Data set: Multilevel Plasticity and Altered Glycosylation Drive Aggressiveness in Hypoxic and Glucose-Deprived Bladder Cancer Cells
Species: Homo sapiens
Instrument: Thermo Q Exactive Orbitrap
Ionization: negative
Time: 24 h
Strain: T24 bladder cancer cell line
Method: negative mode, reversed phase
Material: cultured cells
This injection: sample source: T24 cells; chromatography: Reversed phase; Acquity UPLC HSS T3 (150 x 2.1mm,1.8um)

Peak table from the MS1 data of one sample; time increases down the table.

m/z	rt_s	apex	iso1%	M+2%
174.9480	425	1.2e5	-	-
338.9199	425	1.2e5	-	-
246.8871	425	1.1e5	-	-
115.0756	425	8.9e4	-	-
387.8781	425	6.0e4	-	-
362.8745	425	5.0e4	-	-
187.8525	426	1.3e5	-	-
128.9588	426	9.1e4	-	-
257.2129	426	8.8e4	-	-
418.8960	426	8.7e4	-	-
189.8489	426	7.7e4	-	-
214.8641	426	7.4e4	-	-
127.0393	426	5.8e4	-	-
161.9478	426	5.1e4	-	-
321.9054	427	4.6e5	-	-
216.8535	427	5.2e4	-	-
204.9667	427	5.1e4	-	-
356.9768	427	5.0e4	-	-
239.9142	429	1.6e5	-	-
267.8490	429	9.3e4	-	-
305.9185	429	9.0e4	-	-
189.8720	429	6.7e4	-	-
356.9253	429	6.2e4	-	-
94.9797	429	6.0e4	-	-
300.8309	429	5.0e4	-	-
500.2801	430	4.3e5	-	-
524.2801	430	2.6e5	-	-
564.3326	430	1.6e5	-	-
165.9395	430	1.2e5	-	-
121.9988	430	5.4e4	-	-
159.9816	431	8.0e4	-	-
191.8622	431	6.2e4	-	-
215.8693	431	5.3e4	-	-
146.9750	431	4.8e4	-	-
243.1971	433	2.1e5	-	-
600.3090	433	1.5e5	-	-
327.2552	433	1.4e5	-	-
187.8540	433	1.3e5	-	-
616.2814	433	1.3e5	-	-
303.9128	433	1.2e5	-	-
424.3448	433	1.1e5	-	-
187.8689	433	1.0e5	-	-
722.5017	433	7.6e4	-	-
214.8719	433	7.1e4	-	-
317.8314	433	6.9e4	-	-
171.0659	433	6.8e4	-	-
257.1765	433	6.2e4	-	-
588.3328	434	2.5e5	-	-
215.1654	434	1.2e5	-	-
293.1768	434	7.6e4	-	-
146.9442	434	5.3e4	-	-
221.0822	434	5.2e4	-	-
360.9709	434	4.3e4	-	-
174.9638	437	1.0e5	-	-
688.4949	437	5.9e4	-	-
129.0914	437	5.3e4	-	-
189.7884	437	5.1e4	-	-
502.8605	437	5.1e4	-	-
393.2509	438	5.3e5	-	-
245.9849	438	4.5e5	-	-
174.9701	438	8.9e4	-	-
194.9564	438	5.5e4	-	-
186.8730	438	4.6e4	-	-
172.8298	439	5.1e5	-	-
293.1405	439	3.1e5	-	-
476.2799	439	2.8e5	-	-
176.9616	439	1.4e5	-	-
187.7923	439	8.1e4	-	-
174.8942	439	7.9e4	-	-
211.9468	439	6.5e4	-	-
227.2019	441	5.8e4	-	-
190.9352	441	5.2e4	-	-
324.0317	442	1.3e5	-	-
180.9233	442	1.2e5	-	-
229.1449	443	4.3e5	-	-
317.0701	443	3.3e5	-	-
564.3328	443	3.1e5	33	-
286.9771	443	2.3e5	-	-
316.0734	443	1.8e5	-	-
318.0881	443	1.6e5	-	-
431.0563	443	1.6e5	-	-
285.1204	443	1.3e5	-	-
314.0790	443	1.3e5	-	-
279.1611	443	1.3e5	-	-
447.0285	443	1.2e5	-	-
369.0856	443	1.1e5	-	-
187.8733	443	9.9e4	-	-
291.0691	443	9.6e4	-	-
237.1172	443	5.9e4	-	-
588.3329	445	4.3e5	36	-
269.2495	445	1.3e5	-	-
535.3536	445	9.8e4	-	-
146.0241	445	6.0e4	-	-
226.9093	445	4.9e4	-	-
510.3218	446	3.0e5	33	-
229.1814	446	5.4e4	-	-
189.9275	446	5.2e4	-	-
454.8223	446	5.1e4	-	-
208.9611	447	2.0e5	-	-
311.2239	447	1.2e5	-	-
187.9296	447	8.8e4	-	-
715.5144	447	7.0e4	-	-
75.0076	447	5.8e4	-	-
356.9767	447	4.8e4	-	-
458.3505	449	1.1e5	-	-
311.8771	449	1.0e5	-	-
175.9512	449	8.1e4	-	-
175.0176	449	8.0e4	-	-
422.2693	449	6.7e4	-	-
227.1657	449	6.7e4	-	-
204.9668	449	4.9e4	-	-
123.0079	449	4.4e4	-	-
452.2799	450	2.9e5	-	-
464.2796	450	1.1e5	-	-
104.9529	450	5.2e4	-	-
178.8433	451	7.5e4	-	-
137.0349	451	7.5e4	-	-
188.9716	451	6.5e4	-	-
195.8741	451	5.3e4	-	-
182.9967	451	5.2e4	-	-
221.0821	452	5.6e4	-	-
180.8400	452	5.2e4	-	-
320.9032	452	5.2e4	-	-
162.8315	452	4.6e4	-	-
405.8653	452	4.6e4	-	-
552.3328	454	1.4e5	-	-
193.8394	454	8.1e4	-	-
165.8362	454	6.4e4	-	-
360.9712	454	5.4e4	-	-
162.8942	454	4.2e4	-	-
557.3230	455	1.0e5	-	-
530.3040	455	8.5e4	-	-
181.8528	455	8.3e4	-	-
132.9954	455	5.5e4	-	-
160.8347	455	5.3e4	-	-
779.5648	455	4.9e4	-	-
526.2957	456	5.1e5	35	-
152.9025	456	2.4e5	-	-
187.8423	456	1.2e5	-	-
235.9729	456	7.1e4	-	-
308.9081	456	6.5e4	-	-
209.8706	456	5.8e4	-	-
166.8328	458	2.5e5	-	-
323.2239	458	2.2e5	-	-
185.8452	459	5.8e5	-	-
452.3162	459	1.9e5	-	-
191.8428	459	8.2e4	-	-
176.8259	459	8.0e4	-	-
182.9960	459	6.5e4	-	-
182.9815	459	6.1e4	-	-
171.0659	459	5.9e4	-	-
104.9529	459	5.4e4	-	-
193.9503	459	5.1e4	-	-
138.9288	459	5.0e4	-	-
746.5163	460	7.1e4	-	-
122.9748	460	5.0e4	-	-
310.9320	462	8.5e4	-	-
502.8605	462	6.3e4	-	-
173.9572	462	5.5e4	-	-
162.8500	462	5.5e4	-	-
271.2288	463	4.0e5	16	-
190.8584	463	2.9e5	-	-
263.1661	463	1.4e5	-	-
315.8345	463	9.7e4	-	-
103.0391	463	8.2e4	-	-
146.9706	463	5.6e4	-	-
189.7881	463	4.1e4	-	-
174.8287	464	2.0e5	-	-
160.8302	464	7.2e4	-	-
160.8486	464	5.8e4	-	-
162.8457	464	5.1e4	-	-
765.5607	464	4.8e4	-	-
112.9781	466	6.2e4	-	-
162.8270	466	6.0e4	-	-
138.8595	467	1.4e5	-	-
502.2957	467	1.3e5	-	-
182.9211	467	9.5e4	-	-
688.4950	467	6.5e4	-	-
168.9198	467	5.9e4	-	-
144.1023	468	2.9e5	-	-
188.0927	468	2.2e5	-	-
602.3246	468	1.8e5	-	-
329.2708	468	1.8e5	-	-
426.3603	468	1.6e5	-	-
489.3563	468	1.3e5	-	-
462.3373	468	1.3e5	-	-
122.0320	468	6.2e4	-	-
180.8400	468	5.4e4	-	-
557.3229	470	4.0e5	30	-
530.3039	470	3.2e5	24	-
670.2907	470	1.2e5	-	-
608.3208	470	1.1e5	-	-
144.1105	470	7.0e4	-	-
112.9911	470	5.9e4	-	-
99.0078	470	5.6e4	-	-
146.9753	470	5.5e4	-	-
123.0079	470	4.2e4	-	-
240.8558	471	9.0e4	-	-
182.9798	471	7.6e4	-	-
185.1181	471	5.9e4	-	-
